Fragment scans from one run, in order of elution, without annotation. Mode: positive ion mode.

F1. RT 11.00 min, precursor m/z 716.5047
peak_mz, abundance
395.251, 68
409.267, 62
424.271, 81
438.287, 57
447.295, 97
453.294, 71
467.309, 69
482.316, 76
505.333, 59
540.357, 64
563.373, 60
667.454, 61
667.792, 100
679.458, 63

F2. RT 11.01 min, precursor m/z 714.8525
peak_mz, abundance
117.095, 41
380.246, 38
389.250, 49
409.266, 43
419.262, 37
447.296, 38
482.315, 47
540.365, 40
667.455, 100
667.786, 94
668.125, 49
711.479, 48
711.815, 68
712.144, 53

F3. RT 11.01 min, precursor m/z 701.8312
peak_mz, abundance
132.106, 17
380.247, 17
447.288, 16
679.458, 20
682.129, 77
682.201, 19
682.465, 100
682.800, 59
683.135, 28
698.972, 25
699.226, 49
699.476, 51
699.723, 30
699.980, 27

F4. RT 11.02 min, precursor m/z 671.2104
peak_mz, abundance
667.456, 22
667.790, 100
668.124, 86
668.459, 38
668.793, 16
669.127, 5

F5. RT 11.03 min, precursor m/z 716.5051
peak_mz, abundance
395.255, 97
424.271, 81
438.287, 89
447.295, 74
453.295, 96
467.308, 81
482.316, 82
511.336, 99
667.786, 100
679.464, 84
709.472, 68

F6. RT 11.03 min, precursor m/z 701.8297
peak_mz, abundance
389.251, 29
409.266, 28
505.334, 27
621.414, 25
679.460, 26
682.128, 78
682.202, 31
682.463, 100
682.805, 42
698.973, 33
699.228, 39
699.473, 49
699.727, 30
699.975, 29

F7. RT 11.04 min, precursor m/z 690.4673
peak_mz, abundance
667.454, 89
667.790, 100
668.126, 67
668.459, 33
668.790, 10
670.937, 6
671.191, 7
686.802, 45
687.137, 94
687.472, 87
687.807, 38
688.140, 15
688.221, 8
688.474, 9

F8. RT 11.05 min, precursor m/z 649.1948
peak_mz, abundance
108.089, 58
137.110, 32
157.127, 43
166.131, 34
333.188, 31
389.248, 33
505.326, 57
621.416, 33
645.676, 70
645.918, 32
646.183, 39
646.459, 59
646.975, 39
647.440, 100

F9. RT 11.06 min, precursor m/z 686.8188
peak_mz, abundance
87.049, 5
447.300, 6
467.311, 8
667.459, 96
667.793, 100
668.127, 46
668.458, 19
668.793, 6
670.941, 10
671.199, 8
682.806, 6
683.138, 28
683.471, 19
683.809, 6

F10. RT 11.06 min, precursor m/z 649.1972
peak_mz, abundance
99.083, 35
115.080, 43
117.094, 49
157.123, 37
175.136, 43
374.231, 31
389.259, 38
447.290, 36
504.328, 31
563.363, 39
621.410, 30
645.931, 69
646.466, 38
647.440, 100

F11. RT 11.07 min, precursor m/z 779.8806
peak_mz, abundance
438.293, 66
468.308, 72
519.346, 72
577.377, 88
667.456, 84
667.783, 74
701.813, 100
716.157, 96
716.485, 83
730.843, 70
731.162, 69
737.499, 66
760.504, 78
764.861, 83

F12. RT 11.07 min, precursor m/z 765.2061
peak_mz, abundance
175.136, 25
366.229, 23
453.291, 50
667.453, 31
716.157, 90
716.493, 100
716.828, 75
717.167, 39
737.505, 27
745.510, 36
745.837, 56
746.169, 28
762.208, 39
762.520, 27

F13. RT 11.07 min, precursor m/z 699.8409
peak_mz, abundance
117.093, 47
431.277, 39
438.293, 54
460.304, 42
467.314, 45
505.337, 47
518.342, 39
696.466, 42
696.715, 76
696.813, 77
696.965, 84
697.141, 100
697.206, 42
697.477, 95

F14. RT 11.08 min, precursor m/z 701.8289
peak_mz, abundance
117.096, 71
402.263, 74
409.272, 73
431.283, 77
438.291, 68
447.295, 100
460.303, 66
489.325, 64
505.339, 66
621.423, 67
665.447, 62
698.979, 64
699.234, 71
699.479, 71

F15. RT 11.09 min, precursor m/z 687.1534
peak_mz, abundance
117.095, 15
157.127, 14
409.268, 21
438.293, 19
447.301, 23
467.310, 19
496.336, 27
505.335, 19
621.420, 23
667.461, 100
667.794, 90
668.135, 41
668.462, 16
685.457, 18

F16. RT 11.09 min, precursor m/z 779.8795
peak_mz, abundance
99.085, 43
409.273, 68
490.311, 97
518.346, 46
519.836, 47
563.376, 45
701.485, 79
701.815, 100
702.145, 70
716.163, 47
716.489, 82
764.852, 51
765.531, 53
778.243, 44

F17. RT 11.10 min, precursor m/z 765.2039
peak_mz, abundance
117.094, 68
233.177, 59
439.271, 66
505.336, 65
555.377, 63
668.127, 62
679.464, 82
686.805, 61
701.477, 59
702.138, 100
716.140, 78
716.493, 96
716.825, 74
737.510, 66

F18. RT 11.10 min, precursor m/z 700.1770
peak_mz, abundance
117.095, 39
389.251, 34
409.270, 40
447.296, 38
460.308, 43
467.316, 33
665.443, 33
679.459, 34
696.716, 95
696.814, 32
696.967, 100
697.146, 36
697.218, 65
697.473, 70

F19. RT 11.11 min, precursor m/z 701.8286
peak_mz, abundance
117.093, 73
402.262, 61
409.270, 100
431.283, 85
433.282, 59
438.293, 90
447.295, 67
460.304, 63
467.310, 71
489.324, 78
505.341, 72
518.343, 82
665.441, 84
679.463, 77

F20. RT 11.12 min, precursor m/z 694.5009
peak_mz, abundance
117.094, 75
175.136, 65
380.251, 90
402.260, 100
409.270, 88
431.782, 66
433.281, 56
438.290, 92
447.293, 64
460.306, 81
467.313, 76
489.324, 92
518.343, 56
692.958, 56

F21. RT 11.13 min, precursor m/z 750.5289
peak_mz, abundance
117.095, 37
438.286, 27
446.285, 38
533.347, 33
686.801, 25
687.152, 26
701.483, 76
701.816, 100
702.146, 37
707.980, 29
730.842, 47
731.168, 51
731.494, 25
747.839, 30

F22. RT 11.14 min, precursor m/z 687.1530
peak_mz, abundance
380.251, 42
409.270, 52
438.289, 68
438.793, 40
447.295, 79
467.311, 60
496.333, 45
505.335, 38
525.353, 40
563.378, 43
621.420, 65
667.457, 46
679.460, 58
685.463, 100

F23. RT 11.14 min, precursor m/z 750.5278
peak_mz, abundance
388.246, 36
446.291, 47
533.351, 40
562.377, 38
687.137, 43
701.490, 88
701.814, 100
702.153, 88
707.724, 42
730.830, 50
731.167, 39
731.491, 35
747.011, 49
747.511, 45

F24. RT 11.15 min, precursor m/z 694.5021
peak_mz, abundance
117.095, 63
373.242, 70
380.249, 75
402.266, 89
409.269, 85
431.282, 90
438.290, 81
438.791, 70
460.300, 100
467.309, 63
489.324, 94
505.338, 61
525.354, 65
692.957, 67

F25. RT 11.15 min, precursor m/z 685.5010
peak_mz, abundance
117.094, 34
389.253, 32
409.271, 39
438.289, 36
447.294, 34
467.314, 38
496.330, 37
505.338, 36
679.464, 43
681.954, 32
682.131, 47
682.207, 43
682.464, 100
682.806, 47

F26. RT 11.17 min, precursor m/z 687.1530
peak_mz, abundance
186.128, 34
380.250, 34
389.254, 56
409.269, 46
438.289, 59
447.296, 63
467.311, 51
467.811, 32
496.336, 47
505.337, 43
563.379, 38
621.422, 41
679.461, 46
685.459, 100

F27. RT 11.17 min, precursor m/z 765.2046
peak_mz, abundance
117.094, 50
447.295, 49
468.300, 60
497.321, 49
526.344, 53
555.359, 76
621.419, 52
686.812, 57
687.137, 63
687.473, 57
701.486, 98
701.822, 100
702.153, 48
750.514, 61

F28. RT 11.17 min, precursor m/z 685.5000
peak_mz, abundance
380.249, 54
389.252, 45
409.267, 55
438.288, 60
447.295, 52
467.313, 63
467.815, 37
496.334, 47
505.337, 46
563.378, 46
621.425, 60
679.464, 62
682.136, 38
682.465, 100

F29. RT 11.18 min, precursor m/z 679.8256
peak_mz, abundance
117.094, 41
380.249, 67
389.254, 54
409.270, 71
409.771, 37
438.290, 79
438.791, 51
447.295, 57
467.311, 100
467.812, 41
496.333, 81
496.833, 38
505.337, 38
525.354, 40

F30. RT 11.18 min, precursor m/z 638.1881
peak_mz, abundance
634.696, 100

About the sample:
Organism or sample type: Mus musculus
Acquired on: impact
Preparation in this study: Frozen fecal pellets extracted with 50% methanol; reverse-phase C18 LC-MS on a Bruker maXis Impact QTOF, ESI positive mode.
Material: feces
Health: healthy
Treatment: uninfected control
Extract: 50% methanol
Time: day 7 post-infection
Latitude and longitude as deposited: 32.84 N, 117.26 W
Method: LC-MS C18 positive ESI, maXis Impact
Infection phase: post
